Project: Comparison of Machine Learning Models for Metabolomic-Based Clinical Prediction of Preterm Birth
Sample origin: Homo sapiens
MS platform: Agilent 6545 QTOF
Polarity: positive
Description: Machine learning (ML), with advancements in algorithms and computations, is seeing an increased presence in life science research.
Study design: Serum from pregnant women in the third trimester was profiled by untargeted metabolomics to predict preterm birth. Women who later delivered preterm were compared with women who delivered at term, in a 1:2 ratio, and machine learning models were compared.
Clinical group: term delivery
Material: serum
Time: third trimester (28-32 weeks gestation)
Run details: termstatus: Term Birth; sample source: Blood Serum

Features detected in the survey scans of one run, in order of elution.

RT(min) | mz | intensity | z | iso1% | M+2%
3.95 | 178.084 | 1.9e3 | - | - | -
3.95 | 488.271 | 1.7e3 | 1 | 29 | -
3.95 | 101.020 | 1.0e3 | - | - | -
3.95 | 128.071 | 8.9e2 | - | - | -
3.95 | 105.033 | 8.2e2 | - | - | -
3.95 | 125.541 | 8.0e2 | - | - | -
3.95 | 146.056 | 7.7e2 | - | - | -
3.95 | 327.200 | 6.9e2 | - | - | -
3.95 | 109.064 | 6.2e2 | - | - | -
3.95 | 214.046 | 5.1e2 | - | - | -
3.96 | 255.170 | 3.5e3 | 1 | 15 | -
3.96 | 344.227 | 2.1e3 | 1 | 19 | -
3.96 | 409.203 | 1.0e3 | - | - | -
3.96 | 124.076 | 1.0e3 | - | - | -
3.96 | 121.535 | 8.2e2 | - | - | -
3.96 | 413.215 | 6.7e2 | - | - | -
3.96 | 206.012 | 6.1e2 | - | - | -
3.96 | 170.081 | 1.3e3 | - | - | -
3.96 | 256.115 | 1.0e3 | - | - | -
3.96 | 207.069 | 5.9e2 | - | - | -
3.96 | 531.313 | 5.4e2 | - | - | -
3.97 | 345.178 | 3.1e3 | 1 | 17 | -
3.97 | 263.074 | 2.2e3 | - | - | -
3.97 | 202.048 | 5.8e2 | - | - | -
3.97 | 211.058 | 6.5e2 | - | - | -
3.97 | 320.125 | 5.6e2 | - | - | -
3.97 | 343.031 | 5.3e2 | - | - | -
3.98 | 499.252 | 2.3e3 | 1 | 27 | -
3.98 | 269.186 | 8.0e2 | - | - | -
3.98 | 548.293 | 7.6e2 | - | - | -
3.98 | 154.086 | 7.0e2 | - | - | -
3.98 | 203.029 | 6.2e2 | - | - | -
3.98 | 472.242 | 5.7e2 | - | - | -
3.98 | 183.063 | 9.6e2 | - | - | -
3.98 | 265.105 | 5.3e2 | - | - | -
3.98 | 280.121 | 4.8e2 | - | - | -
3.99 | 654.346 | 2.9e3 | 1 | 32 | -
3.99 | 275.140 | 2.5e3 | - | - | -
3.99 | 543.278 | 2.4e3 | 1 | 26 | -
3.99 | 183.101 | 2.1e3 | - | - | -
3.99 | 478.251 | 1.9e3 | - | - | -
3.99 | 444.245 | 7.6e2 | - | - | -
3.99 | 361.173 | 5.6e2 | - | - | -
3.99 | 205.085 | 5.1e2 | - | - | -
4.00 | 764.430 | 1.8e3 | - | - | -
4.00 | 686.371 | 9.3e2 | 1 | 32 | -
4.00 | 299.139 | 8.5e2 | - | - | -
4.00 | 915.502 | 6.7e2 | 1 | 47 | -
4.00 | 471.256 | 5.1e2 | - | - | -
4.00 | 386.204 | 2.5e3 | 1 | 20 | -
4.00 | 189.014 | 1.9e3 | - | - | -
4.00 | 151.073 | 1.6e3 | - | - | -
4.00 | 543.307 | 6.8e2 | - | - | -
4.00 | 61.509 | 6.3e2 | - | - | -
4.00 | 112.515 | 6.0e2 | - | - | -
4.01 | 559.309 | 3.2e3 | 1 | 24 | -
4.01 | 427.230 | 7.6e2 | - | - | -
4.01 | 158.047 | 6.8e2 | - | - | -
4.01 | 179.068 | 2.0e3 | - | - | -
4.01 | 335.158 | 9.3e2 | - | - | -
4.01 | 603.334 | 7.1e2 | - | - | -
4.01 | 473.271 | 5.4e2 | - | - | -
4.02 | 199.058 | 1.3e3 | - | - | -
4.02 | 305.147 | 1.2e3 | - | - | -
4.02 | 728.382 | 1.8e3 | 1 | 35 | -
4.02 | 113.096 | 8.5e2 | - | - | -
4.02 | 631.330 | 6.2e2 | - | - | -
4.03 | 239.089 | 3.4e3 | - | - | -
4.03 | 390.248 | 1.8e3 | 1 | 21 | -
4.03 | 363.161 | 1.7e3 | - | - | -
4.03 | 255.120 | 1.6e3 | - | - | -
4.03 | 301.152 | 1.0e3 | - | - | -
4.03 | 204.100 | 9.5e2 | - | - | -
4.03 | 290.158 | 7.0e2 | - | - | -
4.03 | 402.199 | 5.4e2 | - | - | -
4.03 | 253.104 | 1.5e3 | - | - | -
4.03 | 307.162 | 1.2e3 | - | - | -
4.03 | 192.100 | 1.1e3 | - | - | -
4.03 | 287.145 | 9.7e2 | - | - | -
4.03 | 176.105 | 8.4e2 | - | - | -
4.03 | 659.362 | 4.8e2 | - | - | -
4.04 | 667.377 | 1.6e3 | - | - | -
4.04 | 317.154 | 5.9e2 | - | - | -
4.04 | 136.112 | 4.7e2 | - | - | -
4.05 | 196.058 | 1.8e3 | - | - | -
4.05 | 156.102 | 1.2e3 | - | - | -
4.05 | 251.089 | 8.0e2 | - | - | -
4.05 | 504.267 | 5.3e2 | - | - | -
4.05 | 127.539 | 5.1e2 | - | - | -
4.05 | 270.190 | 6.5e2 | - | - | -
4.05 | 253.163 | 5.7e2 | - | - | -
4.05 | 189.050 | 4.9e2 | - | - | -
4.06 | 167.068 | 3.3e3 | - | - | -
4.06 | 536.270 | 1.3e3 | 1 | 28 | -
4.06 | 190.084 | 1.1e3 | - | - | -
4.06 | 213.073 | 2.1e3 | - | - | -
4.06 | 308.688 | 7.7e2 | 2 | 54 | -
4.06 | 499.286 | 5.7e2 | - | - | -
4.06 | 294.167 | 5.3e2 | - | - | -
4.07 | 524.283 | 2.9e3 | 1 | 29 | -
4.07 | 463.290 | 1.4e3 | 1 | 30 | -
4.07 | 152.107 | 9.5e2 | - | - | -
4.07 | 260.185 | 1.1e3 | - | - | -
4.07 | 442.230 | 4.7e2 | - | - | -
4.08 | 169.085 | 9.0e2 | - | - | -
4.08 | 617.371 | 7.6e2 | - | - | -
4.08 | 100.076 | 1.5e3 | - | - | -
4.08 | 293.185 | 1.0e3 | - | - | -
4.08 | 155.107 | 8.6e2 | - | - | -
4.08 | 115.075 | 6.0e2 | - | - | -
4.09 | 211.058 | 9.7e2 | - | - | -
4.09 | 184.170 | 5.4e2 | - | - | -
4.10 | 243.120 | 2.7e3 | 1 | 11 | -
4.10 | 753.450 | 1.5e3 | 1 | 40 | -
4.10 | 97.065 | 1.3e3 | - | - | -
4.10 | 191.127 | 7.6e2 | - | - | -
4.10 | 594.325 | 3.0e3 | - | - | -
4.10 | 275.080 | 2.2e3 | - | - | -
4.10 | 115.041 | 1.5e3 | - | - | -
4.10 | 95.086 | 1.1e3 | - | - | -
4.10 | 414.198 | 6.3e2 | - | - | -
4.11 | 616.369 | 2.1e3 | - | - | -
4.11 | 519.316 | 5.9e2 | - | - | -
4.11 | 219.099 | 4.7e2 | - | - | -
4.11 | 259.115 | 2.3e3 | - | - | -
4.11 | 361.182 | 1.7e3 | - | - | -
4.11 | 335.658 | 6.4e2 | - | - | -
4.11 | 127.039 | 6.1e2 | - | - | -
4.11 | 138.055 | 5.3e2 | - | - | -
4.11 | 442.244 | 5.1e2 | - | - | -
4.12 | 316.686 | 7.6e2 | - | - | -
4.12 | 215.091 | 5.9e2 | - | - | -
4.13 | 441.246 | 2.3e3 | - | - | -
4.13 | 255.084 | 1.6e3 | - | - | -
4.13 | 289.152 | 1.4e3 | - | - | -
4.13 | 632.363 | 1.3e3 | 1 | 36 | -
4.13 | 289.125 | 1.2e3 | - | - | -
4.13 | 227.125 | 1.1e3 | - | - | -
4.13 | 398.204 | 1.0e3 | - | - | -
4.13 | 127.056 | 8.3e2 | - | - | -
4.13 | 211.143 | 6.2e2 | - | - | -
4.13 | 402.199 | 6.0e2 | - | - | -
4.13 | 260.166 | 5.4e2 | - | - | -
4.13 | 177.051 | 4.8e2 | - | - | -
4.13 | 116.107 | 1.3e3 | - | - | -
4.13 | 472.241 | 9.1e2 | - | - | -
4.13 | 295.078 | 5.1e2 | - | - | -
4.14 | 117.091 | 5.4e2 | - | - | -
4.14 | 126.091 | 5.9e2 | - | - | -
4.15 | 193.084 | 3.6e3 | - | - | -
4.15 | 163.073 | 1.8e3 | - | - | -
4.15 | 601.319 | 1.2e3 | 1 | 43 | -
4.15 | 595.327 | 9.3e2 | - | - | -
4.15 | 453.230 | 7.7e2 | - | - | -
4.15 | 371.227 | 7.2e2 | - | - | -
4.16 | 241.104 | 3.0e3 | - | - | -
4.16 | 201.110 | 1.4e3 | - | - | -
4.16 | 141.091 | 7.9e2 | - | - | -
4.16 | 205.092 | 5.2e2 | - | - | -
4.16 | 189.050 | 1.0e3 | - | - | -
4.16 | 112.533 | 7.3e2 | - | - | -
4.17 | 322.212 | 1.1e3 | - | - | -
4.17 | 202.597 | 9.2e2 | - | - | -
4.17 | 254.175 | 8.9e2 | - | - | -
4.17 | 263.138 | 1.5e3 | - | - | -
4.17 | 221.129 | 1.4e3 | - | - | -
4.17 | 271.115 | 1.1e3 | - | - | -
4.17 | 305.147 | 7.3e2 | - | - | -
4.17 | 152.036 | 6.6e2 | - | - | -
4.17 | 172.550 | 6.3e2 | - | - | -
4.17 | 309.081 | 5.1e2 | - | - | -
4.17 | 850.498 | 5.1e2 | - | - | -
4.18 | 446.226 | 1.3e3 | - | - | -
4.18 | 612.335 | 1.1e3 | - | - | -
4.18 | 253.154 | 1.0e3 | - | - | -
4.18 | 207.102 | 7.5e2 | - | - | -
4.18 | 99.080 | 4.7e2 | - | - | -
4.18 | 839.450 | 1.5e3 | 1 | 42 | -
4.18 | 557.293 | 1.1e3 | - | - | -
4.18 | 257.099 | 1.1e3 | - | - | -
4.18 | 218.012 | 9.1e2 | - | - | -
4.18 | 165.052 | 7.6e2 | - | - | -
4.18 | 263.053 | 6.4e2 | - | - | -
4.18 | 206.034 | 5.6e2 | - | - | -
4.18 | 77.039 | 5.0e2 | - | - | -
4.19 | 95.049 | 2.7e3 | - | - | -
4.19 | 200.164 | 1.7e3 | - | - | -
4.19 | 155.013 | 1.2e3 | - | - | -
4.19 | 130.023 | 1.0e3 | - | - | -
4.19 | 123.044 | 9.8e2 | - | - | -
4.19 | 236.023 | 7.0e2 | - | - | -
4.19 | 199.039 | 6.8e2 | - | - | -
4.19 | 397.069 | 4.9e2 | - | - | -
4.19 | 670.377 | 3.7e3 | 1 | 34 | -
4.19 | 765.416 | 3.2e3 | 1 | 35 | -
4.19 | 275.138 | 1.1e3 | - | - | -
4.19 | 550.260 | 1.1e3 | 2 | 50 | -
4.19 | 310.059 | 9.1e2 | - | - | -
4.19 | 558.242 | 7.4e2 | 2 | 45 | -
4.19 | 853.466 | 5.5e2 | - | - | -
4.20 | 114.128 | 2.3e3 | - | - | -
4.20 | 333.149 | 1.9e3 | - | - | -
4.20 | 778.445 | 1.1e3 | - | - | -
4.20 | 372.497 | 1.0e3 | 3 | 54 | -
4.20 | 135.081 | 5.0e2 | - | - | -
4.20 | 191.029 | 4.7e2 | - | - | -
4.21 | 345.179 | 2.5e3 | 1 | 16 | -
4.21 | 248.126 | 6.1e2 | - | - | -
4.21 | 291.168 | 2.6e3 | 1 | 16 | -
4.21 | 509.272 | 1.1e3 | - | - | -
4.21 | 410.148 | 9.3e2 | - | - | -
4.21 | 301.152 | 6.5e2 | - | - | -
4.22 | 197.115 | 2.4e3 | - | - | -
4.22 | 136.562 | 1.1e3 | - | - | -
4.22 | 294.085 | 9.7e2 | - | - | -
4.22 | 714.402 | 8.6e2 | - | - | -
4.22 | 345.082 | 7.5e2 | - | - | -
4.22 | 742.398 | 6.2e2 | - | - | -
4.22 | 204.100 | 5.0e2 | - | - | -
4.22 | 350.206 | 1.4e3 | - | - | -
4.22 | 210.170 | 5.1e2 | - | - | -
4.23 | 407.188 | 1.1e3 | - | - | -
4.23 | 231.099 | 5.6e2 | - | - | -
4.23 | 59.049 | 5.4e2 | - | - | -
4.23 | 497.272 | 2.4e3 | - | - | -
4.23 | 148.562 | 7.9e2 | - | - | -
4.23 | 117.091 | 7.7e2 | - | - | -
4.23 | 301.095 | 5.7e2 | - | - | -
4.24 | 614.781 | 3.5e3 | 2 | 57 | -
4.24 | 123.081 | 1.9e3 | - | - | -
4.24 | 622.763 | 1.4e3 | 2 | 52 | -
4.24 | 625.772 | 1.0e3 | 2 | 50 | -
4.24 | 513.303 | 9.4e2 | 1 | 32 | -
4.24 | 287.145 | 8.8e2 | - | - | -
4.24 | 252.121 | 5.8e2 | - | - | -
4.24 | 813.461 | 5.6e2 | - | - | -
4.24 | 367.170 | 5.2e2 | - | - | -
4.24 | 383.198 | 5.2e2 | - | - | -
4.24 | 636.761 | 4.8e2 | - | - | -
4.24 | 415.512 | 3.1e3 | 3 | 59 | -
4.24 | 610.320 | 1.3e3 | 1 | 33 | -
4.24 | 659.361 | 9.6e2 | 1 | 37 | -
4.24 | 402.863 | 9.0e2 | 3 | 73 | -
4.24 | 288.180 | 8.6e2 | - | - | -
4.24 | 311.886 | 7.4e2 | - | - | -
4.24 | 538.299 | 6.8e2 | - | - | -
4.24 | 420.836 | 6.3e2 | 3 | 73 | -
4.24 | 380.253 | 5.9e2 | - | - | -
4.24 | 312.137 | 5.0e2 | - | - | -
4.25 | 217.098 | 1.2e3 | - | - | -
4.25 | 797.439 | 7.9e2 | - | - | -
4.25 | 752.433 | 7.2e2 | - | - | -
4.26 | 705.393 | 2.4e3 | - | - | -
4.26 | 727.436 | 1.3e3 | 1 | 37 | -
4.26 | 723.403 | 1.3e3 | - | - | -
4.26 | 950.518 | 1.2e3 | 1 | 48 | -
4.26 | 353.490 | 1.2e3 | 3 | 60 | -
4.26 | 521.749 | 9.8e2 | 2 | 49 | -
4.26 | 364.724 | 7.0e2 | - | - | -
4.26 | 908.507 | 6.3e2 | - | - | -
4.26 | 529.731 | 4.9e2 | 2 | 74 | -
4.26 | 635.351 | 2.5e3 | - | - | -
4.26 | 361.152 | 2.3e3 | 1 | 15 | -
4.26 | 348.150 | 9.1e2 | - | - | -
4.26 | 129.091 | 8.2e2 | - | - | -
4.26 | 253.141 | 6.7e2 | - | - | -
4.27 | 686.807 | 2.2e3 | 2 | 70 | -
4.27 | 463.529 | 2.1e3 | 3 | 74 | -
4.27 | 347.899 | 1.5e3 | 2 | 23 | -
4.27 | 769.435 | 1.1e3 | 1 | 57 | -
4.27 | 116.550 | 1.0e3 | - | - | -
4.27 | 555.313 | 9.0e2 | 1 | 42 | -
4.27 | 694.790 | 8.3e2 | 2 | 79 | -
4.27 | 229.104 | 2.2e3 | - | - | -
4.27 | 450.880 | 1.4e3 | 3 | 80 | -
4.27 | 643.291 | 1.2e3 | 2 | 63 | -
4.28 | 203.139 | 3.3e3 | 1 | 11 | -
4.28 | 364.222 | 1.4e3 | - | - | -
4.28 | 668.362 | 1.3e3 | 1 | 36 | -
4.28 | 434.519 | 1.2e3 | 3 | 56 | -
4.28 | 303.157 | 1.2e3 | - | - | -
4.28 | 636.352 | 9.6e2 | - | - | -
4.28 | 233.126 | 9.4e2 | - | - | -
4.28 | 258.170 | 7.3e2 | - | - | -
4.28 | 697.798 | 5.6e2 | - | - | -
4.28 | 571.309 | 5.1e2 | - | - | -
4.28 | 162.128 | 8.9e2 | - | - | -
4.28 | 179.155 | 7.7e2 | - | - | -
4.28 | 889.513 | 7.1e2 | - | - | -
4.28 | 615.334 | 6.7e2 | - | - | -
4.28 | 326.142 | 6.1e2 | - | - | -
4.28 | 768.847 | 5.7e2 | 2 | 98 | -
4.28 | 125.095 | 5.6e2 | - | - | -
4.28 | 724.405 | 5.2e2 | - | - | -
4.29 | 177.052 | 9.5e2 | - | - | -
4.29 | 706.396 | 9.3e2 | - | - | -
4.29 | 372.220 | 8.5e2 | 2 | 54 | -
4.29 | 391.192 | 5.5e2 | - | - | -
4.29 | 392.201 | 5.3e2 | - | - | -
4.29 | 314.217 | 2.7e3 | 1 | 18 | -
4.29 | 245.135 | 1.7e3 | - | - | -
4.29 | 208.095 | 1.6e3 | - | - | -
4.29 | 498.275 | 6.1e2 | - | - | -
4.29 | 273.131 | 5.9e2 | - | - | -
4.29 | 743.430 | 5.9e2 | - | - | -
4.29 | 269.099 | 5.6e2 | - | - | -
4.30 | 175.034 | 3.3e3 | - | - | -
4.30 | 169.086 | 1.4e3 | - | - | -
4.30 | 297.189 | 1.2e3 | - | - | -
4.30 | 300.141 | 5.3e2 | - | - | -
4.30 | 267.175 | 4.8e2 | - | - | -
4.31 | 191.068 | 2.4e3 | - | - | -
4.31 | 738.422 | 1.2e3 | - | - | -
4.31 | 135.080 | 1.0e3 | - | - | -
4.31 | 513.268 | 7.6e2 | - | - | -
4.31 | 154.123 | 6.2e2 | - | - | -
4.31 | 194.115 | 2.9e3 | - | - | -
4.31 | 75.010 | 5.0e2 | - | - | -
4.32 | 552.314 | 2.0e3 | - | - | -
4.32 | 224.126 | 1.5e3 | - | - | -
4.32 | 574.357 | 1.1e3 | 1 | 29 | -
4.32 | 432.279 | 3.0e3 | - | - | -
4.32 | 195.099 | 2.9e3 | - | - | -
4.32 | 156.101 | 9.4e2 | - | - | -
4.32 | 254.175 | 5.2e2 | - | - | -
4.33 | 712.387 | 1.1e3 | - | - | -
4.33 | 313.152 | 5.8e2 | - | - | -
4.33 | 456.248 | 2.6e3 | 1 | 21 | -
4.33 | 275.136 | 2.4e3 | 1 | 14 | -
4.33 | 876.487 | 1.6e3 | - | - | -
4.33 | 287.145 | 5.8e2 | - | - | -
4.34 | 125.071 | 1.2e3 | - | - | -
4.34 | 196.050 | 3.6e3 | 1 | 9 | 32
4.34 | 737.419 | 3.6e3 | - | - | -
4.34 | 386.204 | 2.0e3 | 1 | 24 | -
4.34 | 165.102 | 1.2e3 | - | - | -
4.35 | 744.321 | 3.0e3 | 2 | 67 | -
4.35 | 489.223 | 1.9e3 | 3 | 69 | -
4.35 | 400.220 | 1.5e3 | - | - | -
4.35 | 214.105 | 1.3e3 | - | - | -
4.35 | 752.303 | 1.1e3 | 2 | 62 | -
4.35 | 376.907 | 1.0e3 | - | - | -
4.35 | 779.432 | 9.7e2 | 1 | 51 | -
4.35 | 283.115 | 7.5e2 | - | - | -
4.35 | 501.872 | 3.0e3 | 3 | 74 | -
4.35 | 746.419 | 1.8e3 | - | - | -
4.35 | 376.656 | 1.6e3 | 2 | 35 | -
4.35 | 755.311 | 8.1e2 | 2 | 70 | -
4.35 | 877.486 | 7.3e2 | - | - | -
4.36 | 781.445 | 3.1e3 | 1 | 35 | 12
4.36 | 419.756 | 1.6e3 | 2 | 52 | -
4.36 | 825.469 | 8.4e2 | - | - | -
4.36 | 507.195 | 6.7e2 | 3 | 75 | -
4.36 | 447.734 | 5.2e2 | 2 | 74 | -
4.37 | 862.496 | 3.5e3 | 1 | 19 | -
4.37 | 247.141 | 2.3e3 | - | - | -
4.37 | 225.160 | 4.7e2 | - | - | -
4.37 | 139.076 | 2.8e3 | - | - | -
4.37 | 114.092 | 1.6e3 | - | - | -
4.37 | 583.309 | 1.0e3 | - | - | -
4.37 | 441.739 | 5.1e2 | - | - | -
4.38 | 333.151 | 5.6e2 | - | - | -
4.38 | 545.269 | 4.9e2 | - | - | -
4.38 | 428.255 | 4.9e2 | - | - | -
4.38 | 817.463 | 7.2e2 | - | - | -
4.38 | 446.727 | 5.4e2 | 2 | 61 | -
4.38 | 682.377 | 5.3e2 | - | - | -
4.38 | 584.323 | 4.9e2 | - | - | -
4.39 | 303.141 | 2.8e3 | 1 | 13 | -
4.39 | 166.122 | 1.3e3 | - | - | -
4.39 | 620.340 | 1.2e3 | 1 | 39 | -
4.39 | 721.388 | 1.1e3 | 1 | 43 | -
4.39 | 823.455 | 8.2e2 | 1 | 50 | -
4.39 | 430.747 | 7.0e2 | - | - | -
4.39 | 838.502 | 4.8e2 | 1 | 66 | -
4.39 | 243.120 | 8.9e2 | - | - | -
4.39 | 451.214 | 8.5e2 | - | - | -
4.39 | 438.740 | 6.9e2 | - | - | -
4.40 | 173.108 | 1.5e3 | - | - | -
4.40 | 816.461 | 1.5e3 | - | - | -
4.40 | 293.084 | 1.1e3 | - | - | -
4.40 | 427.754 | 9.6e2 | - | - | -
4.40 | 975.580 | 6.7e2 | 1 | 45 | -
4.40 | 161.058 | 5.0e2 | - | - | -
4.40 | 240.122 | 4.9e2 | - | - | -
4.40 | 449.736 | 4.7e2 | - | - | -
4.40 | 608.340 | 2.1e3 | - | - | -
4.41 | 235.070 | 1.2e3 | - | - | -
4.41 | 377.177 | 8.9e2 | - | - | -
4.41 | 441.246 | 6.4e2 | - | - | -
4.42 | 649.368 | 6.0e2 | - | - | -
4.42 | 521.256 | 5.4e2 | - | - | -
4.42 | 109.101 | 9.9e2 | - | - | -
4.42 | 739.329 | 9.1e2 | 2 | 68 | -
4.42 | 411.717 | 6.0e2 | - | - | -
4.43 | 361.182 | 3.2e3 | 1 | 23 | -
4.43 | 380.253 | 9.0e2 | - | - | -
4.43 | 497.774 | 6.5e2 | - | - | -
4.43 | 172.133 | 5.7e2 | - | - | -
4.43 | 300.180 | 5.3e2 | - | - | -
